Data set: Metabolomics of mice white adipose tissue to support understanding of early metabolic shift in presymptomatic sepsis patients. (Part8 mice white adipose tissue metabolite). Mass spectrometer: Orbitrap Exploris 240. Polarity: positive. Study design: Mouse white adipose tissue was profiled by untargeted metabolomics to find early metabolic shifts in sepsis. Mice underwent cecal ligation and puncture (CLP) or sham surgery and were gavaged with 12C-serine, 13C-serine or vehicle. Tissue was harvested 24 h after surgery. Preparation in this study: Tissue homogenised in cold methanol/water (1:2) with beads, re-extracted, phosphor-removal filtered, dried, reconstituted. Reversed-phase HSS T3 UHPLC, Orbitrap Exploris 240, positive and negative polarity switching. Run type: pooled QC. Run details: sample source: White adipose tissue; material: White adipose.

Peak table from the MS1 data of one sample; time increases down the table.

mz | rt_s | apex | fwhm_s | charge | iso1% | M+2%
116.071 | 510 | 1.1e5 | 26 | - | - | -
158.096 | 510 | 1.0e5 | 29 | - | - | -
186.185 | 510 | 4.1e5 | 3 | - | - | -
279.195 | 510 | 1.5e5 | 7 | - | - | -
293.174 | 510 | 1.4e5 | 9 | - | - | -
316.321 | 510 | 8.0e4 | 3 | - | - | -
280.248 | 511 | 8.1e5 | 4 | - | - | -
238.144 | 511 | 6.6e5 | 3 | - | - | -
263.222 | 511 | 5.1e5 | 5 | - | - | -
294.206 | 511 | 4.0e5 | 4 | - | - | -
315.135 | 511 | 3.0e5 | 3 | - | - | -
175.112 | 511 | 1.3e5 | 3 | - | - | -
103.075 | 511 | 1.0e5 | 22 | - | - | -
98.096 | 511 | 9.8e4 | 29 | - | - | -
163.075 | 511 | 9.1e4 | 4 | - | - | -
217.159 | 511 | 9.0e4 | 5 | - | - | -
207.159 | 511 | 9.0e4 | 7 | - | - | -
320.243 | 512 | 4.0e5 | 6 | - | - | -
215.164 | 512 | 1.4e5 | 5 | - | - | -
335.220 | 512 | 1.0e5 | 5 | - | - | -
144.983 | 512 | 7.0e4 | 9 | - | - | -
230.211 | 512 | 3.8e5 | 5 | - | - | -
87.083 | 512 | 2.4e5 | 21 | - | - | -
367.245 | 512 | 1.5e5 | 4 | - | - | -
327.253 | 512 | 1.4e5 | 6 | - | - | -
313.237 | 512 | 1.3e5 | 7 | - | - | -
273.206 | 512 | 1.3e5 | 3 | - | - | -
565.567 | 512 | 8.3e4 | 22 | - | - | -
149.961 | 512 | 7.8e4 | 14 | - | - | -
521.328 | 512 | 7.5e4 | 5 | - | - | -
309.242 | 512 | 7.1e4 | 4 | - | - | -
222.112 | 513 | 1.8e5 | 55 | - | - | -
594.396 | 513 | 1.8e5 | 3 | - | - | -
382.296 | 513 | 1.3e5 | 3 | - | - | -
177.993 | 513 | 1.2e5 | 52 | - | - | -
395.364 | 513 | 1.0e5 | 3 | - | - | -
281.173 | 513 | 9.6e4 | 5 | - | - | -
253.214 | 513 | 2.5e5 | 8 | - | - | -
219.195 | 513 | 9.2e4 | 3 | - | - | -
248.900 | 514 | 1.1e5 | 22 | - | - | -
339.216 | 514 | 1.1e5 | 3 | - | - | -
581.356 | 514 | 1.1e5 | 3 | - | - | -
285.242 | 514 | 8.7e4 | 14 | - | - | -
387.214 | 514 | 7.4e4 | 7 | - | - | -
537.330 | 515 | 1.3e5 | 3 | - | - | -
559.845 | 515 | 9.0e4 | 3 | - | - | -
603.370 | 515 | 8.5e4 | 3 | - | - | -
236.072 | 515 | 1.2e5 | 40 | - | - | -
364.834 | 515 | 9.9e4 | 22 | - | - | -
280.162 | 515 | 8.6e4 | 23 | - | - | -
392.288 | 515 | 7.6e4 | 20 | - | - | -
193.122 | 516 | 7.2e4 | 9 | - | - | -
256.300 | 517 | 8.0e5 | 5 | 1 | 16 | -
241.216 | 517 | 1.7e5 | 20 | - | - | -
213.185 | 517 | 1.6e5 | 20 | - | - | -
168.919 | 517 | 1.1e5 | 28 | - | - | -
144.066 | 517 | 9.2e4 | 19 | - | - | -
565.354 | 517 | 7.5e4 | 13 | - | - | -
703.508 | 518 | 1.3e5 | 21 | 2 | 70 | -
337.247 | 519 | 1.6e5 | 6 | - | - | -
247.167 | 519 | 1.5e5 | 4 | - | - | -
87.085 | 519 | 8.8e4 | 7 | - | - | -
255.123 | 519 | 1.8e5 | 3 | - | - | -
332.331 | 519 | 1.2e5 | 3 | - | - | -
233.190 | 519 | 1.1e5 | 10 | - | - | -
183.138 | 519 | 8.5e4 | 24 | - | - | -
113.096 | 519 | 7.5e4 | 9 | - | - | -
72.044 | 519 | 7.5e4 | 18 | - | - | -
213.160 | 519 | 7.5e4 | 13 | - | - | -
267.157 | 520 | 7.5e5 | 3 | - | - | -
189.112 | 520 | 7.5e5 | 3 | - | - | -
87.044 | 520 | 6.6e5 | 4 | - | - | -
129.055 | 520 | 5.9e5 | 3 | - | - | -
101.060 | 520 | 3.1e5 | 5 | - | - | -
316.321 | 520 | 2.2e5 | 3 | - | - | -
133.086 | 520 | 1.5e5 | 29 | - | - | -
323.221 | 520 | 1.2e5 | 3 | - | - | -
128.107 | 520 | 1.2e5 | 28 | - | - | -
217.068 | 520 | 1.1e5 | 27 | - | - | -
273.185 | 520 | 8.0e4 | 6 | - | - | -
282.279 | 520 | 7.5e4 | 15 | - | - | -
609.380 | 520 | 7.2e4 | 8 | - | - | -
279.232 | 521 | 5.0e5 | 4 | - | - | -
332.279 | 521 | 4.8e5 | 3 | - | - | -
337.235 | 521 | 4.5e5 | 3 | - | - | -
297.242 | 521 | 4.4e5 | 4 | - | - | -
315.253 | 521 | 3.2e5 | 4 | - | - | -
368.425 | 521 | 9.9e4 | 35 | - | - | -
187.133 | 521 | 7.2e4 | 5 | - | - | -
382.295 | 522 | 4.4e5 | 3 | - | - | -
181.159 | 522 | 1.9e5 | 4 | - | - | -
685.436 | 522 | 1.4e5 | 44 | - | - | -
404.277 | 522 | 1.1e5 | 3 | - | - | -
699.266 | 522 | 8.4e4 | 17 | - | - | -
403.233 | 522 | 7.1e4 | 7 | - | - | -
315.264 | 523 | 8.3e5 | 7 | 1 | 17 | -
283.263 | 523 | 2.4e5 | 61 | - | - | -
425.775 | 523 | 1.6e5 | 9 | - | - | -
163.148 | 523 | 1.1e5 | 3 | - | - | -
111.080 | 523 | 7.8e4 | 14 | - | - | -
499.314 | 523 | 7.7e4 | 7 | - | - | -
543.341 | 523 | 7.6e4 | 13 | - | - | -
287.269 | 523 | 7.6e4 | 7 | - | - | -
387.214 | 523 | 7.1e4 | 4 | - | - | -
221.190 | 523 | 1.8e5 | 5 | - | - | -
467.301 | 523 | 8.0e4 | 11 | - | - | -
287.149 | 523 | 7.4e4 | 7 | - | - | -
288.253 | 524 | 3.3e5 | 4 | - | - | -
285.298 | 524 | 7.9e4 | 16 | - | - | -
186.185 | 525 | 2.4e5 | 4 | - | - | -
119.086 | 525 | 1.1e5 | 5 | - | - | -
281.210 | 525 | 8.9e4 | 3 | - | - | -
219.174 | 525 | 3.9e5 | 5 | - | - | -
98.984 | 525 | 3.4e5 | 3 | - | - | -
279.204 | 525 | 3.2e5 | 3 | - | - | -
163.075 | 525 | 3.2e5 | 3 | - | - | -
99.080 | 525 | 8.2e4 | 15 | - | - | -
212.201 | 526 | 5.1e5 | 5 | - | - | -
161.096 | 526 | 5.0e5 | 5 | - | - | -
177.127 | 526 | 3.0e5 | 8 | - | - | -
664.457 | 526 | 1.9e5 | 53 | - | - | -
332.292 | 526 | 1.8e5 | 4 | - | - | -
678.338 | 526 | 1.4e5 | 44 | - | - | -
193.122 | 526 | 1.4e5 | 3 | - | - | -
331.284 | 527 | 2.2e5 | 39 | - | - | -
336.931 | 527 | 2.1e5 | 57 | - | - | -
135.081 | 527 | 1.8e5 | 8 | - | - | -
322.952 | 527 | 1.2e5 | 30 | - | - | -
159.117 | 527 | 1.8e5 | 5 | - | - | -
412.336 | 528 | 7.4e5 | 4 | - | - | -
846.610 | 528 | 4.6e5 | 3 | - | - | -
411.329 | 528 | 3.9e5 | 3 | - | - | -
497.272 | 528 | 3.5e5 | 4 | - | - | -
107.585 | 528 | 3.0e5 | 3 | - | - | -
635.151 | 528 | 2.8e5 | 5 | - | - | -
225.185 | 528 | 1.7e5 | 10 | - | - | -
94.180 | 529 | 8.8e5 | 3 | - | - | -
824.627 | 529 | 7.8e5 | 3 | - | - | -
868.656 | 529 | 6.8e5 | 4 | 1 | 63 | -
316.321 | 529 | 6.7e5 | 3 | - | - | -
513.245 | 529 | 6.7e5 | 4 | - | - | -
843.768 | 529 | 6.6e5 | 3 | - | - | -
613.169 | 529 | 6.3e5 | 4 | - | - | -
107.588 | 529 | 5.9e5 | 4 | - | - | -
878.547 | 529 | 4.9e5 | 3 | - | - | -
646.937 | 529 | 4.8e5 | 3 | - | - | -
839.640 | 529 | 3.7e5 | 3 | - | - | -
210.668 | 529 | 3.4e5 | 3 | - | - | -
91.961 | 529 | 3.0e5 | 3 | - | - | -
341.278 | 529 | 2.8e5 | 3 | - | - | -
428.333 | 529 | 2.7e5 | 3 | - | - | -
213.149 | 529 | 8.8e5 | 5 | - | - | -
581.232 | 529 | 6.7e5 | 5 | - | - | -
457.357 | 529 | 6.1e5 | 4 | - | - | -
394.303 | 529 | 5.3e5 | 3 | - | - | -
503.289 | 529 | 3.9e5 | 5 | - | - | -
271.238 | 529 | 3.8e5 | 3 | - | - | -
499.264 | 529 | 3.7e5 | 3 | - | - | -
535.227 | 529 | 1.9e5 | 4 | - | - | -
267.172 | 530 | 6.5e5 | 4 | - | - | -
349.259 | 530 | 6.1e5 | 5 | - | - | -
474.354 | 530 | 4.5e5 | 5 | - | - | -
333.300 | 530 | 1.9e5 | 26 | - | - | -
387.214 | 531 | 6.7e5 | 3 | - | - | -
380.301 | 531 | 3.3e5 | 2 | - | - | -
239.070 | 531 | 3.0e5 | 3 | - | - | -
344.185 | 531 | 2.0e5 | 3 | - | - | -
287.149 | 531 | 9.3e4 | 24 | - | - | -
265.216 | 532 | 5.4e5 | 3 | - | - | -
248.258 | 532 | 4.9e5 | 3 | - | - | -
328.215 | 532 | 1.5e5 | 3 | - | - | -
115.075 | 532 | 1.1e5 | 12 | - | - | -
195.102 | 533 | 6.0e5 | 4 | - | - | -
177.091 | 533 | 2.2e5 | 3 | - | - | -
427.267 | 533 | 7.3e4 | 4 | - | - | -
269.248 | 533 | 5.1e5 | 5 | 1 | 24 | -
223.096 | 533 | 4.1e5 | 3 | - | - | -
332.293 | 533 | 2.9e5 | 8 | - | - | -
70.065 | 533 | 7.4e4 | 4 | - | - | -
309.119 | 534 | 2.5e5 | 3 | - | - | -
297.242 | 534 | 1.2e5 | 24 | - | - | -
217.068 | 534 | 1.1e5 | 4 | - | - | -
445.276 | 535 | 1.9e5 | 3 | - | - | -
374.326 | 535 | 1.6e5 | 3 | - | - | -
251.128 | 535 | 1.4e5 | 3 | - | - | -
190.077 | 535 | 1.2e5 | 10 | - | - | -
654.259 | 535 | 1.1e5 | 10 | - | - | -
299.258 | 535 | 1.1e5 | 11 | - | - | -
326.146 | 535 | 1.0e5 | 5 | - | - | -
359.243 | 535 | 9.5e4 | 5 | - | - | -
383.204 | 535 | 8.7e5 | 3 | 1 | 21 | -
129.055 | 535 | 6.4e5 | 3 | - | - | -
143.070 | 535 | 2.9e5 | 4 | - | - | -
378.249 | 535 | 2.6e5 | 3 | - | - | -
185.081 | 535 | 1.2e5 | 3 | - | - | -
221.117 | 535 | 1.0e5 | 13 | - | - | -
86.060 | 535 | 8.0e4 | 6 | - | - | -
299.079 | 536 | 6.2e5 | 3 | - | - | -
203.128 | 536 | 4.3e5 | 5 | - | - | -
281.173 | 536 | 3.7e5 | 3 | - | - | -
224.063 | 536 | 2.7e5 | 3 | - | - | -
186.120 | 536 | 2.5e5 | 4 | - | - | -
111.044 | 536 | 1.9e5 | 9 | - | - | -
195.174 | 536 | 8.5e4 | 5 | - | - | -
97.101 | 536 | 8.3e4 | 7 | - | - | -
299.062 | 536 | 7.3e5 | 3 | - | - | -
411.094 | 536 | 4.8e5 | 3 | 1 | 32 | -
149.045 | 536 | 4.8e5 | 3 | - | - | -
181.071 | 536 | 4.5e5 | 3 | - | - | -
420.154 | 536 | 3.9e5 | 3 | - | - | -
163.061 | 536 | 3.6e5 | 3 | - | - | -
281.051 | 536 | 2.3e5 | 3 | - | - | -
406.138 | 536 | 2.3e5 | 3 | - | - | -
413.266 | 536 | 1.4e5 | 11 | - | - | -
263.889 | 536 | 1.2e5 | 10 | - | - | -
557.348 | 536 | 9.7e4 | 8 | - | - | -
98.079 | 536 | 9.1e4 | 7 | - | - | -
468.390 | 536 | 8.4e4 | 5 | - | - | -
185.154 | 536 | 8.4e4 | 9 | - | - | -
600.698 | 536 | 8.3e4 | 9 | - | - | -
120.102 | 537 | 1.2e5 | 24 | - | - | -
372.892 | 537 | 9.6e4 | 10 | - | - | -
236.072 | 537 | 9.1e4 | 8 | - | - | -
654.332 | 537 | 7.7e4 | 5 | - | - | -
499.314 | 537 | 7.6e4 | 5 | - | - | -
193.143 | 537 | 7.2e4 | 7 | - | - | -
330.210 | 538 | 1.6e5 | 5 | - | - | -
281.209 | 538 | 1.6e5 | 7 | - | - | -
357.147 | 538 | 9.6e4 | 4 | - | - | -
137.096 | 538 | 8.4e4 | 6 | - | - | -
181.050 | 538 | 4.5e5 | 4 | - | - | -
317.115 | 538 | 3.9e5 | 4 | - | - | -
227.201 | 538 | 3.6e5 | 5 | - | - | -
359.290 | 538 | 3.1e5 | 5 | - | - | -
241.216 | 538 | 2.3e5 | 5 | - | - | -
221.154 | 538 | 1.2e5 | 3 | - | - | -
209.190 | 538 | 1.2e5 | 23 | - | - | -
335.165 | 538 | 1.0e5 | 5 | - | - | -
233.211 | 539 | 5.3e5 | 3 | - | - | -
207.174 | 539 | 1.8e5 | 19 | - | - | -
175.036 | 539 | 7.4e4 | 5 | - | - | -
332.331 | 540 | 2.8e5 | 4 | - | - | -
217.143 | 540 | 2.7e5 | 10 | - | - | -
683.293 | 540 | 1.6e5 | 12 | - | - | -
129.055 | 540 | 4.0e5 | 5 | - | - | -
277.237 | 540 | 3.0e5 | 4 | - | - | -
107.085 | 540 | 1.2e5 | 24 | - | - | -
394.280 | 540 | 1.2e5 | 3 | - | - | -
226.141 | 540 | 1.2e5 | 12 | - | - | -
258.279 | 540 | 1.0e5 | 3 | - | - | -
543.340 | 540 | 1.0e5 | 10 | - | - | -
217.068 | 540 | 8.2e4 | 5 | - | - | -
399.235 | 541 | 6.1e5 | 4 | 1 | 22 | -
359.243 | 541 | 3.6e5 | 4 | - | - | -
238.099 | 541 | 9.6e4 | 18 | - | - | -
134.959 | 541 | 9.5e4 | 5 | - | - | -
711.506 | 542 | 1.7e5 | 7 | - | - | -
253.216 | 542 | 1.7e5 | 8 | - | - | -
281.247 | 542 | 1.5e5 | 12 | - | - | -
470.368 | 542 | 1.1e5 | 3 | - | - | -
226.217 | 542 | 1.1e5 | 4 | - | - | -
415.211 | 542 | 9.5e4 | 8 | - | - | -
491.309 | 542 | 7.2e4 | 3 | - | - | -
285.242 | 542 | 8.1e5 | 5 | 1 | 18 | -
293.209 | 542 | 2.1e5 | 4 | - | - | -
253.143 | 542 | 1.2e5 | 13 | - | - | -
237.185 | 542 | 1.0e5 | 24 | - | - | -
438.379 | 542 | 7.5e4 | 4 | - | - | -
115.039 | 543 | 1.5e5 | 10 | - | - | -
300.202 | 543 | 1.2e5 | 46 | - | - | -
175.090 | 543 | 1.1e5 | 23 | - | - | -
225.148 | 543 | 9.1e4 | 6 | - | - | -
275.222 | 544 | 8.2e5 | 5 | - | - | -
355.215 | 544 | 3.7e5 | 3 | - | - | -
183.174 | 544 | 2.4e5 | 6 | - | - | -
135.080 | 544 | 1.6e5 | 7 | - | - | -
129.055 | 544 | 1.6e5 | 5 | - | - | -
252.997 | 544 | 1.2e5 | 24 | - | - | -
125.096 | 544 | 1.1e5 | 23 | - | - | -
200.128 | 544 | 1.0e5 | 10 | - | - | -
225.132 | 544 | 1.0e5 | 23 | - | - | -
149.961 | 544 | 1.0e5 | 14 | - | - | -
98.079 | 544 | 9.3e4 | 11 | - | - | -
292.285 | 544 | 7.8e5 | 4 | - | - | -
275.258 | 544 | 7.2e5 | 4 | - | - | -
392.281 | 544 | 6.4e5 | 5 | 1 | 17 | -
415.247 | 544 | 2.8e5 | 5 | - | - | -
316.321 | 544 | 2.2e5 | 3 | - | - | -
422.348 | 544 | 1.4e5 | 3 | - | - | -
99.044 | 544 | 1.1e5 | 21 | - | - | -
332.860 | 544 | 1.1e5 | 38 | - | - | -
89.071 | 544 | 9.4e4 | 22 | - | - | -
72.044 | 544 | 9.3e4 | 22 | - | - | -
144.065 | 544 | 7.4e4 | 7 | - | - | -
719.491 | 545 | 8.1e5 | 3 | 1 | 36 | -
357.244 | 545 | 5.8e5 | 5 | - | - | -
397.237 | 545 | 5.2e5 | 7 | 1 | 23 | -
375.255 | 545 | 3.7e5 | 5 | - | - | -
406.297 | 545 | 3.1e5 | 5 | - | - | -
659.482 | 545 | 2.7e5 | 22 | 2 | 82 | -
727.478 | 545 | 2.3e5 | 3 | - | - | -
411.253 | 545 | 2.2e5 | 5 | - | - | -
131.070 | 545 | 1.9e5 | 7 | - | - | -
410.292 | 545 | 1.6e5 | 5 | - | - | -
356.248 | 545 | 1.5e5 | 3 | - | - | -
396.240 | 545 | 1.3e5 | 4 | - | - | -
158.154 | 545 | 1.1e5 | 23 | - | - | -
294.920 | 545 | 1.1e5 | 13 | - | - | -
503.822 | 545 | 9.7e4 | 21 | - | - | -
297.279 | 545 | 8.3e4 | 8 | - | - | -
239.163 | 546 | 1.3e5 | 24 | - | - | -
394.316 | 546 | 1.1e5 | 5 | - | - | -
158.096 | 546 | 1.1e5 | 22 | - | - | -
92.811 | 546 | 1.0e5 | 3 | - | - | -
520.333 | 546 | 9.5e4 | 10 | - | - | -
548.452 | 546 | 8.9e4 | 6 | - | - | -
179.107 | 546 | 8.9e4 | 24 | - | - | -
321.166 | 546 | 7.7e5 | 3 | - | - | -
405.301 | 546 | 1.3e5 | 4 | - | - | -
366.865 | 546 | 1.1e5 | 22 | - | - | -
244.191 | 546 | 1.0e5 | 18 | - | - | -
297.082 | 547 | 7.8e5 | 4 | - | - | -
299.062 | 547 | 3.2e5 | 4 | - | - | -
298.082 | 547 | 1.5e5 | 3 | - | - | -
364.834 | 547 | 1.1e5 | 9 | - | - | -
296.899 | 547 | 1.0e5 | 8 | - | - | -
151.112 | 547 | 8.0e4 | 8 | - | - | -
361.222 | 547 | 7.4e4 | 3 | - | - | -
592.128 | 548 | 2.3e5 | 3 | - | - | -
281.247 | 548 | 1.2e5 | 9 | - | - | -
225.148 | 548 | 9.9e4 | 4 | - | - | -
363.320 | 548 | 7.3e5 | 3 | 1 | 26 | -
421.323 | 548 | 6.1e5 | 3 | 1 | 34 | -
163.112 | 548 | 2.2e5 | 9 | - | - | -
344.303 | 548 | 1.2e5 | 3 | - | - | -
299.258 | 548 | 9.6e4 | 7 | - | - | -
188.128 | 548 | 7.8e4 | 7 | - | - | -
660.487 | 550 | 1.3e5 | 11 | - | - | -
535.335 | 550 | 1.0e5 | 16 | - | - | -
293.209 | 550 | 1.0e5 | 7 | - | - | -
243.195 | 550 | 8.2e4 | 3 | - | - | -
264.253 | 550 | 9.9e4 | 7 | - | - | -
247.227 | 551 | 8.6e5 | 7 | 1 | 17 | -
445.223 | 551 | 2.1e5 | 3 | - | - | -
311.116 | 551 | 1.5e5 | 3 | - | - | -
616.463 | 551 | 1.2e5 | 8 | - | - | -
372.892 | 551 | 8.5e4 | 6 | - | - | -
423.241 | 552 | 5.5e5 | 4 | 1 | 29 | -
427.267 | 552 | 4.8e5 | 6 | 1 | 22 | -
326.378 | 552 | 4.0e5 | 3 | - | - | -
467.205 | 552 | 2.8e5 | 4 | - | - | -
528.411 | 552 | 2.3e5 | 7 | - | - | -
341.266 | 552 | 2.1e5 | 4 | - | - | -
572.436 | 552 | 1.7e5 | 5 | - | - | -
350.326 | 552 | 1.7e5 | 7 | - | - | -
458.181 | 552 | 1.5e5 | 3 | - | - | -
361.327 | 552 | 1.3e5 | 7 | - | - | -
463.136 | 552 | 1.2e5 | 3 | - | - | -
277.180 | 552 | 9.8e4 | 7 | - | - | -
313.330 | 552 | 8.6e4 | 9 | - | - | -
187.133 | 552 | 7.8e4 | 3 | - | - | -
127.112 | 552 | 7.6e4 | 4 | - | - | -
89.085 | 552 | 7.3e4 | 7 | - | - | -
387.274 | 552 | 2.5e5 | 7 | - | - | -
484.384 | 552 | 2.4e5 | 8 | - | - | -
213.185 | 552 | 2.1e5 | 5 | - | - | -
237.221 | 552 | 1.5e5 | 10 | - | - | -
195.174 | 552 | 1.2e5 | 3 | - | - | -
217.068 | 552 | 1.2e5 | 7 | - | - | -
513.322 | 552 | 9.5e4 | 5 | - | - | -
253.180 | 552 | 8.7e4 | 7 | - | - | -
239.200 | 552 | 8.7e4 | 8 | - | - | -
134.959 | 552 | 7.9e4 | 6 | - | - | -
177.164 | 552 | 7.7e4 | 7 | - | - | -
308.280 | 553 | 6.0e5 | 8 | - | - | -
352.306 | 553 | 5.1e5 | 8 | 1 | 24 | -
335.279 | 553 | 4.8e5 | 9 | 1 | 21 | -
396.332 | 553 | 4.2e5 | 7 | - | - | -
683.293 | 553 | 2.0e5 | 9 | - | - | -
313.236 | 553 | 1.1e5 | 8 | - | - | -
295.226 | 553 | 1.1e5 | 5 | - | - | -
709.437 | 554 | 1.9e5 | 5 | - | - | -
282.279 | 554 | 1.0e5 | 8 | - | - | -
376.298 | 554 | 8.5e4 | 7 | - | - | -
144.065 | 554 | 7.8e4 | 6 | - | - | -
300.290 | 554 | 7.2e5 | 4 | 1 | 25 | -
437.374 | 554 | 2.2e5 | 3 | - | - | -
637.970 | 554 | 2.0e5 | 19 | - | - | -
214.217 | 554 | 1.6e5 | 3 | - | - | -
709.234 | 554 | 1.4e5 | 5 | - | - | -
667.479 | 554 | 1.1e5 | 9 | - | - | -
788.036 | 555 | 2.2e5 | 8 | - | - | -
226.217 | 555 | 1.9e5 | 3 | - | - | -
123.117 | 555 | 1.9e5 | 7 | - | - | -
746.667 | 555 | 1.7e5 | 6 | - | - | -
97.065 | 555 | 1.2e5 | 12 | - | - | -
787.760 | 555 | 1.2e5 | 7 | - | - | -
267.195 | 555 | 1.1e5 | 16 | - | - | -
109.101 | 556 | 4.9e5 | 5 | - | - | -
301.218 | 556 | 4.5e5 | 3 | - | - | -
